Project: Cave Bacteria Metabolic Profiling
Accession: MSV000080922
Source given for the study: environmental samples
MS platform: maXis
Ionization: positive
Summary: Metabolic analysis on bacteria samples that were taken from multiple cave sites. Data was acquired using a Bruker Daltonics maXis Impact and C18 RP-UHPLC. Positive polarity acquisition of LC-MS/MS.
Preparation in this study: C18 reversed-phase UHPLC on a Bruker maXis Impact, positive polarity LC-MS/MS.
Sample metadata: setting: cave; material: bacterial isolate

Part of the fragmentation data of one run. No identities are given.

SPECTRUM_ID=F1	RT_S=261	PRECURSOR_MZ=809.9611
126.054:3
167.119:2
169.134:3
183.146:2
195.111:5
197.127:3
200.138:9
228.133:4
263.138:42
264.140:7
308.197:4
360.190:100
361.192:25
362.196:3
391.228:2
409.243:4
459.259:3
537.301:3
594.360:2
620.336:2
638.350:7
639.348:2

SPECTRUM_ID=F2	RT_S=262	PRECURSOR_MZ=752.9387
126.055:5
167.118:6
183.149:9
195.112:6
197.127:7
211.142:9
229.153:5
263.137:69
264.140:7
296.193:4
308.193:5
360.190:100
361.192:29
362.195:7
409.240:3
459.250:4
523.284:4
537.301:4
620.338:4
638.347:8
733.422:5
751.432:8

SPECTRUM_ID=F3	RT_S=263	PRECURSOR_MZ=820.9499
86.097:6
126.055:6
155.118:9
183.147:15
195.111:6
197.129:11
200.138:31
201.136:6
211.141:13
229.152:12
244.129:6
263.136:39
360.189:100
361.191:19
362.189:5
429.214:8
478.257:8
527.802:7
707.388:54
707.887:39
708.388:24
708.889:8

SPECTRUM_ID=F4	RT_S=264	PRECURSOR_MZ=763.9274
86.099:17
120.080:10
129.100:10
183.149:36
195.114:11
211.142:46
217.129:10
229.154:21
244.134:10
244.161:11
255.111:16
263.137:47
308.192:13
326.204:9
360.190:100
361.192:14
382.175:10
527.796:11
707.386:51
707.885:31
708.387:18
763.929:15

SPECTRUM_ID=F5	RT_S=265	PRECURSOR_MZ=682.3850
98.063:11
169.134:15
173.126:15
183.151:11
197.129:26
198.124:11
201.127:14
212.098:10
226.118:24
229.154:20
230.113:23
263.137:88
264.143:17
296.196:20
340.160:36
360.189:100
361.193:32
391.230:12
453.243:22
537.297:13
620.334:11
638.344:11

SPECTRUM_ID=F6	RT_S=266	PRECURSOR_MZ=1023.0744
195.113:3
197.128:4
226.115:2
263.138:20
264.139:3
308.194:2
340.161:4
360.190:100
361.193:20
362.196:5
409.241:2
426.239:2
453.242:6
459.256:5
460.258:3
522.263:3
635.344:3
636.333:3
638.346:4
653.357:11
654.356:4
933.539:2

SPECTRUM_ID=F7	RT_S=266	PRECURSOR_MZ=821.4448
110.071:13
155.078:12
183.115:15
183.148:16
195.113:13
200.139:29
228.134:20
229.154:29
245.122:13
263.137:35
326.202:18
337.220:14
360.190:100
361.192:20
409.239:13
457.207:12
527.806:17
707.390:52
707.887:43
708.394:20
708.890:12
793.425:14

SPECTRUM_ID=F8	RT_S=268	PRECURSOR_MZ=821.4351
116.068:26
155.081:35
167.080:22
183.146:53
197.129:22
200.140:23
201.125:24
229.154:32
244.124:30
252.133:22
255.116:27
263.140:63
337.224:28
360.189:100
365.214:42
429.210:43
457.205:23
577.291:24
707.385:49
707.890:31
708.392:24
793.414:43

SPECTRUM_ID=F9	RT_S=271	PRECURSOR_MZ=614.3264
116.071:26
120.076:9
129.100:13
155.086:11
183.148:63
184.074:16
194.058:22
195.111:11
211.143:46
229.154:33
244.127:15
255.107:11
261.133:100
262.138:12
289.129:33
290.127:22
326.210:27
341.182:11
364.095:9
595.291:9
611.310:13
612.312:12

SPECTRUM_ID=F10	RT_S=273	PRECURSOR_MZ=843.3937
102.057:4
120.087:4
183.152:4
211.140:8
215.141:5
229.156:10
229.183:4
230.113:8
239.138:4
243.129:4
263.133:5
286.133:3
308.197:4
316.167:4
358.149:4
360.197:4
444.286:4
544.292:4
715.061:3
771.408:5
835.926:3
843.396:100

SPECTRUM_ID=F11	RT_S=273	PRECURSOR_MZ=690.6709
116.068:43
120.078:72
211.143:33
212.136:45
215.137:34
216.097:40
217.127:41
226.119:48
229.153:76
234.106:43
244.127:35
245.128:43
296.151:33
326.201:32
331.159:60
377.215:31
395.226:36
397.162:41
428.214:100
533.756:42
534.247:31
673.332:47

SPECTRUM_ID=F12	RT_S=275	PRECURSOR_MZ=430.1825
130.064:23
173.067:25
183.145:22
207.094:24
259.126:25
262.117:22
272.129:42
276.114:22
300.140:26
301.134:26
302.146:34
310.145:57
319.150:29
324.146:41
345.663:24
346.169:35
363.169:29
381.187:27
385.692:25
394.189:100
394.691:38
430.183:98

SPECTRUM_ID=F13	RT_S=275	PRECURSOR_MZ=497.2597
86.097:5
110.068:5
120.079:5
128.047:4
129.100:5
130.066:4
144.101:4
146.059:100
147.062:19
172.100:4
174.076:5
184.159:4
187.143:4
207.095:4
208.090:4
215.136:4
217.133:4
220.081:30
221.084:4
229.155:9
247.160:5
495.240:5

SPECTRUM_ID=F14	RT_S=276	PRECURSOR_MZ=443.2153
84.082:43
110.070:100
116.068:72
120.080:38
129.102:62
130.080:24
152.147:21
155.092:24
158.054:26
171.084:20
208.075:23
217.127:28
231.118:26
241.075:20
244.125:21
245.125:27
248.124:22
252.140:21
254.096:26
320.161:24
377.188:42
391.250:20

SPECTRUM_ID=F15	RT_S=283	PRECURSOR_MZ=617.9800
110.071:35
116.072:26
120.080:70
147.079:22
183.149:18
195.117:19
229.152:47
244.127:100
245.126:22
252.140:28
266.128:31
315.154:22
326.202:40
341.140:19
341.179:53
342.182:20
353.958:20
363.178:23
395.225:46
526.269:19
540.004:22
616.289:30

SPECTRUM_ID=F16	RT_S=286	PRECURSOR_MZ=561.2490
110.073:22
129.101:26
136.076:19
149.062:20
245.116:23
360.185:26
391.676:27
394.191:40
398.686:19
407.678:18
430.193:22
430.682:27
441.210:45
454.199:23
464.204:20
475.718:21
476.735:20
489.727:20
525.255:100
525.761:47
526.263:32
561.247:82

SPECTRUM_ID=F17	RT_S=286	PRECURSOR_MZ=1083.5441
105.918:8
169.094:9
183.149:12
218.093:14
245.123:17
252.132:12
337.220:20
365.214:8
475.231:9
513.292:10
581.355:8
588.150:9
609.331:11
610.344:9
691.332:11
719.335:12
839.423:9
865.148:10
1055.549:10
1056.536:10
1056.572:10
1083.546:100

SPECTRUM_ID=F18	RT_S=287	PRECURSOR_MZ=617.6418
110.071:20
129.099:21
139.047:17
147.076:28
167.118:19
183.147:19
207.079:23
211.141:15
226.086:13
235.119:17
244.124:73
245.129:21
251.150:13
252.134:15
266.122:25
266.160:23
270.177:13
278.148:20
341.176:100
342.181:19
405.717:14
419.703:16

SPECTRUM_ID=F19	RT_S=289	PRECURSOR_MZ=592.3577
120.078:36
121.081:16
129.101:19
147.111:21
158.083:15
187.140:57
215.136:100
233.162:36
242.107:17
245.124:15
265.151:25
320.158:21
328.211:19
340.675:15
363.052:16
378.231:23
399.185:15
401.177:17
408.155:15
411.189:17
433.239:15
590.275:16

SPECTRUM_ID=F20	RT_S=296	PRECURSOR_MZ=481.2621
84.045:10
129.102:15
146.060:33
153.109:10
161.096:22
172.103:14
188.069:84
205.098:10
229.158:13
239.099:9
247.092:10
288.096:10
294.128:10
302.145:12
306.121:13
330.146:11
336.148:10
341.144:13
344.172:13
408.179:12
409.175:12
481.260:100

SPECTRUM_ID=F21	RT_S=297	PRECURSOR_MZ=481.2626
110.069:14
136.071:15
146.061:14
147.115:12
155.115:11
161.097:23
172.094:12
188.071:42
195.117:11
226.159:11
229.160:13
287.110:13
292.138:10
306.113:12
307.686:11
310.142:13
348.158:10
361.080:11
398.169:14
405.036:10
408.173:13
481.262:100

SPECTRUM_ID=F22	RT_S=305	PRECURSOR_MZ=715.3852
120.061:13
163.121:13
217.137:15
225.166:16
229.135:23
246.984:12
263.140:36
264.145:17
328.208:23
356.202:15
360.190:100
361.191:29
361.259:13
402.071:12
409.171:14
450.699:12
467.161:16
468.232:12
531.522:13
662.416:12
697.374:13
711.791:13

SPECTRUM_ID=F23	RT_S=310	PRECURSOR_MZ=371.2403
87.048:8
98.989:6
103.058:7
110.070:6
110.092:7
118.065:7
130.889:6
151.116:6
173.060:7
178.058:7
206.055:10
269.079:7
273.135:27
286.106:7
305.039:7
323.086:8
329.196:15
335.096:7
341.171:7
364.223:7
369.202:7
371.243:100

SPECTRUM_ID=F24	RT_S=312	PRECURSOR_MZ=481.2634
110.074:17
120.084:10
147.121:8
155.090:8
160.041:8
172.098:12
176.112:8
181.102:11
185.075:7
214.069:7
234.199:8
254.072:8
297.055:8
302.085:7
312.047:8
313.171:10
315.150:9
345.177:8
356.222:8
393.760:8
479.249:9
481.265:100

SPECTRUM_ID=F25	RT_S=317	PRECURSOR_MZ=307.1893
110.071:12
130.106:14
142.030:14
145.064:15
155.062:13
180.062:12
185.063:20
205.077:100
206.081:20
207.089:20
211.056:13
213.050:19
231.173:12
233.074:66
261.068:60
262.075:12
271.884:14
279.080:83
280.078:29
287.854:12
289.062:19
305.178:14

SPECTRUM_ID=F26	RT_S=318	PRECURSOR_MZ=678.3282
116.072:10
183.150:67
183.179:5
184.153:10
211.144:59
212.149:6
229.156:11
240.044:6
258.052:26
259.052:6
269.070:4
280.163:4
325.131:100
326.133:22
326.206:27
327.139:4
327.207:4
353.127:64
354.128:8
450.177:9
517.267:4
563.260:8

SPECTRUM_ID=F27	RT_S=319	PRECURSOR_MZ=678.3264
116.072:11
129.100:9
175.121:7
183.150:100
184.159:8
211.144:66
212.147:14
229.157:8
230.159:7
240.039:7
258.052:41
259.056:10
269.069:10
325.131:87
325.200:6
326.133:20
326.209:22
353.124:73
354.128:17
420.225:8
450.180:16
670.043:7

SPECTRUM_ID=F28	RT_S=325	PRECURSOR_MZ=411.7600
102.094:28
109.070:17
120.080:63
121.083:27
133.070:16
164.121:18
173.131:18
187.147:100
188.145:22
210.224:17
215.139:60
219.149:17
233.166:39
239.108:33
243.099:30
247.143:20
261.160:38
269.184:18
285.117:32
312.196:20
333.040:17
406.724:17

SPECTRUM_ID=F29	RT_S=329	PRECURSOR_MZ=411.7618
101.076:13
102.091:13
120.081:97
121.085:10
143.121:10
169.133:9
187.145:100
197.130:8
199.182:11
215.139:49
217.139:9
219.148:16
227.173:11
233.167:20
249.161:13
261.160:10
271.127:8
287.212:8
289.196:10
328.221:9
329.219:10
330.174:13

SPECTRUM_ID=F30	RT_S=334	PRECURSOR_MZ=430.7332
98.099:75
105.067:48
120.082:74
130.065:100
137.134:46
140.066:43
156.903:43
187.145:93
217.086:59
233.166:64
241.147:54
242.899:49
243.142:47
263.141:73
323.670:78
328.225:48
328.663:69
371.208:45
371.704:61
380.209:72
387.236:85
408.712:59

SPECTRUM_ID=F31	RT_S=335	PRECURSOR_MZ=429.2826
110.070:6
120.081:8
132.080:6
159.089:9
187.145:12
273.134:8
299.123:6
316.661:7
323.672:6
336.653:10
344.178:8
350.668:11
371.202:6
371.704:8
380.210:11
380.714:10
387.234:19
388.236:6
395.233:6
399.715:25
408.719:17
429.283:100

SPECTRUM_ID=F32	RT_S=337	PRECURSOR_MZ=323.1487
95.092:11
140.898:10
156.080:10
157.023:9
167.904:9
193.025:9
197.131:9
199.095:9
217.049:9
227.105:10
229.162:9
233.106:9
247.898:18
251.124:19
269.989:9
270.888:11
289.151:11
293.088:10
301.132:10
311.995:9
317.100:11
323.148:100

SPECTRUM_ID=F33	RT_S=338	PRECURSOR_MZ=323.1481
100.076:9
106.073:13
125.105:10
137.073:13
149.072:10
159.012:9
176.110:9
179.071:11
212.113:11
215.097:10
233.163:9
235.930:10
236.135:10
251.128:28
253.085:14
269.144:12
289.171:10
290.024:12
299.095:13
311.108:9
321.240:9
323.148:100

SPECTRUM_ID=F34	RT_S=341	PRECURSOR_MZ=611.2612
80.951:3
98.985:6
137.001:3
138.857:2
155.012:23
173.026:4
193.201:3
229.049:6
234.979:3
247.060:3
285.244:100
286.246:24
286.921:2
287.253:8
290.159:2
291.002:4
303.767:2
309.014:3
359.072:2
383.055:3
419.246:2
421.237:4

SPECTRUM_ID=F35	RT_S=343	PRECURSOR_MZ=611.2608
82.968:2
85.105:2
109.100:3
123.119:5
138.006:3
143.091:3
155.011:24
156.014:3
173.022:5
229.050:8
229.217:3
230.051:3
234.974:6
247.063:4
285.243:100
286.246:21
287.249:3
288.019:3
291.004:5
383.053:3
421.239:5
432.244:3

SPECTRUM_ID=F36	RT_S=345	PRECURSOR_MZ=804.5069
116.069:18
120.080:23
207.025:15
215.143:22
216.147:21
227.176:17
247.148:22
253.194:19
261.164:44
281.184:34
328.222:31
360.230:22
394.274:22
447.296:19
458.298:16
473.309:20
546.352:18
575.369:16
640.409:24
786.493:18
788.504:25
804.504:100

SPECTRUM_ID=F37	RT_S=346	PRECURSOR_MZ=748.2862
86.058:12
120.081:12
134.074:12
155.010:24
198.971:12
213.090:12
217.081:14
223.929:11
234.976:31
291.001:31
299.258:100
299.301:13
300.258:41
309.016:15
327.032:14
370.966:18
388.983:13
420.094:14
444.995:11
480.545:12
725.434:12
748.290:19

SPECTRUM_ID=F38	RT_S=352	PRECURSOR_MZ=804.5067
157.131:25
187.148:43
203.153:37
231.151:52
233.171:25
253.190:28
281.191:44
328.224:39
394.269:57
437.194:24
457.280:27
461.269:30
475.292:26
541.339:31
546.363:35
547.367:25
640.414:54
759.484:28
787.484:29
801.259:26
802.262:31
804.503:100

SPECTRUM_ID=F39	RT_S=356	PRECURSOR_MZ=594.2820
95.090:3
98.985:4
129.101:4
142.028:2
155.011:13
173.023:7
216.063:4
216.966:3
234.977:16
243.230:3
291.004:11
299.259:100
300.263:27
301.266:4
309.019:6
310.016:3
327.025:3
370.062:3
437.188:4
438.204:3
533.216:3
592.291:3

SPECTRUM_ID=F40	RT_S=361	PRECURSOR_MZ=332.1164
96.994:13
118.146:17
118.921:12
136.932:100
147.107:15
149.061:13
154.896:12
154.946:21
163.981:12
176.158:14
190.960:13
210.967:19
216.897:21
218.034:13
228.982:20
234.910:37
252.921:36
270.932:28
290.190:12
290.936:44
308.948:23
326.965:14

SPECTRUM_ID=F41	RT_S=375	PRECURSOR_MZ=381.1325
101.954:10
142.948:9
144.039:9
148.097:9
167.080:10
185.052:9
190.816:10
208.099:9
216.127:10
254.074:10
279.185:9
287.117:9
294.096:9
295.159:12
297.121:12
306.837:9
313.170:30
331.187:18
335.992:10
342.075:10
351.708:10
381.133:100

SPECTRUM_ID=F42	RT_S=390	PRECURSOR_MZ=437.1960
87.010:14
98.985:23
130.108:14
172.865:13
183.151:18
203.098:16
210.083:14
212.093:16
215.030:14
235.119:18
239.161:17
253.174:14
254.097:14
267.081:22
294.121:14
317.228:15
326.267:15
339.240:14
354.080:19
379.201:14
411.119:14
437.195:100

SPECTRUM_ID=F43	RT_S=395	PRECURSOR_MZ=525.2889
86.098:9
87.046:7
93.070:8
97.027:7
140.085:6
149.061:7
186.095:7
197.134:9
208.927:7
229.153:7
240.091:10
244.962:6
254.114:9
283.982:7
309.160:8
354.133:8
373.890:7
395.018:7
397.973:7
432.679:7
438.496:7
525.292:100

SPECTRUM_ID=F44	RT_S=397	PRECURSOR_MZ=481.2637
116.072:7
118.079:8
147.013:9
170.033:7
172.098:14
192.183:7
198.966:7
206.086:7
223.150:7
226.189:8
232.126:7
236.163:8
249.116:7
271.167:9
310.803:7
329.159:8
342.208:8
357.443:8
365.113:9
395.040:7
417.162:8
481.265:100

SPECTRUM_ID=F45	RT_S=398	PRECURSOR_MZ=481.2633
100.041:7
123.055:7
133.063:6
152.034:7
157.106:6
172.099:12
218.046:6
221.139:6
229.093:7
241.036:7
254.098:10
262.150:7
266.110:6
276.049:6
293.184:6
309.302:6
316.198:6
331.221:6
339.291:6
363.035:7
377.180:7
481.265:100

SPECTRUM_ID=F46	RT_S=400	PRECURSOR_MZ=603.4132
147.078:11
174.030:11
183.154:11
187.141:11
203.072:12
230.123:9
249.129:9
253.177:10
279.163:11
301.182:12
307.270:10
310.267:9
317.206:10
342.922:9
347.128:14
348.122:11
350.841:10
398.152:9
465.751:11
470.697:11
548.016:9
603.415:100

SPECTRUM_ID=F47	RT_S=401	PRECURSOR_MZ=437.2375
84.047:8
85.010:8
100.044:10
112.960:9
113.099:8
138.074:9
142.130:8
150.089:8
165.090:10
183.073:8
185.009:9
186.087:8
213.090:8
219.133:8
253.120:11
254.904:8
305.140:11
313.113:9
323.141:9
382.833:8
435.237:8
437.238:100

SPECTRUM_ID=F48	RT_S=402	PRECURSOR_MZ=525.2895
116.990:8
130.112:6
140.068:6
172.098:9
232.020:6
232.063:6
237.141:6
240.092:11
253.025:6
254.116:6
264.999:9
277.095:6
279.229:7
299.088:6
325.226:6
327.177:6
357.199:6
361.150:6
383.202:7
400.077:8
404.963:6
525.292:100

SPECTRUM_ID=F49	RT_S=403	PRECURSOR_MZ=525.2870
107.091:10
140.072:11
149.132:10
159.085:10
164.080:10
172.100:22
212.085:12
241.023:11
254.124:10
269.030:10
295.154:11
296.036:11
325.102:10
345.193:14
388.090:12
394.007:10
410.244:12
425.824:10
462.218:10
499.235:10
523.277:11
525.290:100

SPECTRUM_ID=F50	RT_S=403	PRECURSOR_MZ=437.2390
87.047:7
100.076:9
130.085:8
135.084:7
167.078:7
190.106:8
208.138:10
210.138:7
219.018:6
224.063:6
226.143:6
245.055:6
267.103:8
282.053:7
285.012:8
289.131:6
294.898:7
346.250:6
369.200:7
378.957:7
405.764:6
437.240:100

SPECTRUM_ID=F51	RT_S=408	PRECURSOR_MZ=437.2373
115.098:10
130.090:9
137.097:9
138.065:9
140.069:14
145.104:9
164.931:20
171.110:9
172.102:10
210.167:9
211.142:9
212.093:11
220.117:10
310.110:9
321.056:9
335.163:9
342.234:9
343.250:13
418.109:9
419.244:9
421.179:9
437.241:100

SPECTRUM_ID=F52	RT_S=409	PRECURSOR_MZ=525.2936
68.090:7
163.117:6
173.100:6
186.123:5
193.066:7
196.030:6
198.975:7
210.083:9
210.891:6
212.091:6
249.109:5
250.113:6
268.119:5
280.000:6
315.193:8
328.108:6
330.225:5
340.211:6
399.164:6
469.228:6
519.472:6
525.294:100

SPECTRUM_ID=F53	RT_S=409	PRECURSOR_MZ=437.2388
136.066:8
157.028:8
158.079:8
170.075:7
172.101:9
180.998:7
190.102:10
196.064:7
205.129:7
208.132:7
211.146:11
212.052:10
212.092:7
301.068:8
306.174:8
327.186:7
331.246:7
372.159:9
373.176:7
377.147:7
421.359:9
437.238:100

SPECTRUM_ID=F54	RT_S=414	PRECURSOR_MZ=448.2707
86.062:16
111.092:12
117.068:11
201.130:11
218.037:11
218.120:13
255.063:11
255.089:14
266.189:12
268.145:14
276.124:16
285.066:13
334.132:14
336.146:31
387.116:12
388.251:32
388.314:11
389.259:14
390.236:23
404.288:12
446.251:15
448.270:100

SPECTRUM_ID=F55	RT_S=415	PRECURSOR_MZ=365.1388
96.855:11
105.034:9
121.064:9
123.044:9
135.094:9
150.139:9
180.140:9
206.089:9
235.178:9
240.065:9
243.105:13
243.134:9
275.157:9
300.152:9
303.119:9
305.163:9
321.153:9
323.204:11
326.230:9
343.166:9
347.158:9
365.139:100

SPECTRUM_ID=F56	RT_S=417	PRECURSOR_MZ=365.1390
84.963:10
91.056:9
114.089:12
125.063:10
144.071:9
145.120:10
152.025:11
167.089:10
175.012:10
175.031:10
183.176:9
194.860:12
203.149:10
241.076:10
290.220:10
295.172:16
317.207:9
319.242:10
321.149:10
341.261:9
347.175:10
365.138:100

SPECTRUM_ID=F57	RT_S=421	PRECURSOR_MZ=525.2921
89.060:6
106.951:7
123.077:8
135.082:7
170.090:9
172.101:10
223.144:7
226.070:7
231.116:7
233.121:7
249.111:6
254.100:7
258.082:6
267.065:7
311.105:7
318.139:7
349.172:7
366.174:7
411.144:7
421.396:7
470.267:7
525.293:100

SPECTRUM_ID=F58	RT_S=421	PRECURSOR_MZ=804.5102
140.119:28
157.137:38
187.148:42
215.140:75
253.194:37
261.168:33
281.189:43
310.219:27
328.227:54
330.185:37
360.230:86
394.272:45
461.276:32
475.305:45
541.336:29
574.370:45
575.370:36
640.409:30
641.415:29
776.523:30
786.489:29
804.504:100

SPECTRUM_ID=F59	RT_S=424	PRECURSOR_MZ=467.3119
114.093:14
133.072:15
136.056:14
172.097:22
178.081:15
179.085:18
183.122:14
188.064:14
194.117:16
212.065:15
248.026:14
254.094:22
262.147:14
270.947:23
333.139:14
343.226:14
345.205:14
348.136:15
352.915:14
410.235:16
465.193:26
467.312:100

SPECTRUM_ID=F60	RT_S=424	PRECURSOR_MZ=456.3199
87.046:46
98.097:55
106.886:53
107.967:45
138.027:60
146.091:55
167.104:45
172.103:45
181.121:49
205.084:64
212.096:49
231.074:44
233.193:71
234.201:49
235.132:53
283.276:46
326.655:50
354.290:44
380.841:45
389.250:71
434.451:45
447.297:100

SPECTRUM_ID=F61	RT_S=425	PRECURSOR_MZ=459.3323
119.092:7
125.831:8
136.114:8
136.934:7
145.022:7
172.100:10
173.103:7
175.083:8
175.111:8
181.126:7
188.097:7
197.134:7
233.133:7
264.877:7
273.163:11
302.861:8
334.174:7
345.227:9
367.226:7
403.282:7
408.978:7
459.333:100

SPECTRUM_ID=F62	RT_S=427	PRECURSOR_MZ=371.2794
81.074:9
95.089:8
99.043:7
111.046:8
115.079:8
133.107:7
147.117:7
167.084:7
167.109:7
187.114:7
221.027:7
253.254:7
255.102:9
269.125:7
272.147:7
283.213:7
309.089:9
329.220:7
341.239:7
354.212:8
369.298:15
371.281:100

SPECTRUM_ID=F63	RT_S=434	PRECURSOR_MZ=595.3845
111.044:3
112.049:3
120.081:3
129.988:3
142.064:3
144.066:3
164.919:3
165.175:4
191.080:3
249.110:3
301.142:4
317.119:6
317.150:3
319.159:4
319.226:7
320.229:4
350.097:4
364.294:4
509.290:4
544.003:4
556.467:4
595.386:100
